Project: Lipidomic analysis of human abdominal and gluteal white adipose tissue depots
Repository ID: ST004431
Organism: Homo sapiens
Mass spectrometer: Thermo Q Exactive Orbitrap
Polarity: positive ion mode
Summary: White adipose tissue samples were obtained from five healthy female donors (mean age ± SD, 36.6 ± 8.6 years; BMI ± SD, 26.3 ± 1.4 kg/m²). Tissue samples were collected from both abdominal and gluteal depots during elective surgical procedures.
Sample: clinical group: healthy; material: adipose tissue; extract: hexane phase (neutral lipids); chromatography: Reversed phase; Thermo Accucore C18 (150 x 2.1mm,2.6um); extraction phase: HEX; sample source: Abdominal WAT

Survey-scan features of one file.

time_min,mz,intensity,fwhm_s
17.09,848.6719,1.7e5,16
17.14,861.6367,9.7e5,24
17.14,430.9144,9.3e5,368
17.14,908.7912,4.7e5,27
17.14,833.6639,4.2e5,24
17.14,634.8770,2.3e5,231
17.14,709.8252,9.4e4,43
17.18,944.8272,1.0e6,19
17.18,937.7250,1.0e6,16
17.18,328.0817,1.7e5,383
17.18,857.7131,1.5e5,51
17.18,674.4119,1.4e5,145
17.18,370.1288,1.2e5,293
17.18,947.8428,1.2e5,22
17.23,850.7497,4.9e5,19
17.23,795.7219,2.7e5,11
17.23,277.1285,2.2e5,301
17.23,268.2121,1.5e5,504
17.23,312.3264,1.5e5,403
17.23,433.3318,1.3e5,35
17.27,943.8149,4.7e5,48
17.27,879.5884,2.8e5,11
17.27,571.4614,1.2e5,261
17.27,702.5378,1.2e5,180
17.27,300.2020,1.1e5,54
17.27,411.1722,1.0e5,38
17.32,493.4256,1.2e6,19
17.32,828.5932,5.2e5,21
17.32,831.6457,3.8e5,11
17.32,801.5742,3.5e5,16
17.32,284.2951,3.3e5,461
17.32,883.7771,2.9e5,27
17.32,721.6381,2.5e5,13
17.32,852.7110,2.4e5,40
17.32,856.7047,2.4e5,78
17.36,808.7024,1.4e6,21
17.36,863.6333,1.0e6,11
17.36,549.4884,6.2e5,27
17.36,854.6082,4.5e5,29
17.36,934.8060,4.4e5,16
17.36,273.1675,4.1e5,415
17.36,853.6081,3.5e5,26
17.36,601.5196,3.1e5,19
17.36,802.5786,2.9e5,16
17.36,940.7966,2.7e5,118
17.36,573.4886,2.6e5,34
17.36,931.6211,2.1e5,26
17.36,876.8021,1.9e5,346
17.36,615.9586,1.1e5,27
17.41,764.6190,1.4e6,24
17.41,465.3940,1.1e6,19
17.41,547.4728,9.3e5,13
17.41,712.5800,9.0e5,11
17.41,782.6864,5.8e5,16
17.41,712.5934,4.9e5,13
17.41,827.5894,4.2e5,27
17.41,712.7293,3.1e5,11
17.41,881.6270,2.7e5,29
17.41,854.7737,2.1e5,32
17.41,600.4688,2.1e5,408
17.41,914.7293,1.5e5,48
17.41,333.3000,9.9e4,27
17.45,834.7174,1.5e6,37
17.45,439.3783,1.3e6,21
17.45,446.2754,1.2e6,411
17.45,519.4411,1.2e6,16
17.45,930.8115,6.0e5,16
17.45,577.5193,5.5e5,37
17.45,973.5949,3.3e5,21
17.45,403.2331,2.7e5,233
17.45,905.6079,2.6e5,24
17.45,584.4738,1.8e5,314
17.45,935.7658,1.8e5,21
17.45,999.6075,1.7e5,11
17.45,273.2620,1.7e5,271
17.49,816.7876,1.3e6,26
17.49,764.7337,1.3e6,21
17.49,816.7716,1.0e6,24
17.49,749.5620,9.3e5,13
17.49,491.4099,9.0e5,21
17.49,523.4728,8.4e5,16
17.49,575.5041,6.8e5,21
17.49,805.6337,6.5e5,13
17.49,816.8107,5.4e5,29
17.49,766.5881,4.6e5,13
17.49,799.6833,4.5e5,18
17.49,343.2956,2.6e5,846
17.49,769.5577,2.6e5,24
17.54,932.8292,6.3e5,13
17.54,312.3627,5.4e5,467
17.54,917.7484,3.7e5,19
17.54,821.7284,3.4e5,37
17.54,665.4605,1.7e5,43
17.54,637.3059,1.5e5,311
17.58,904.7955,1.5e6,34
17.58,889.6498,1.1e6,16
17.58,880.7923,5.5e5,29
17.58,968.7723,4.7e5,19
17.58,852.7638,3.9e5,48
17.58,636.6663,3.2e5,32
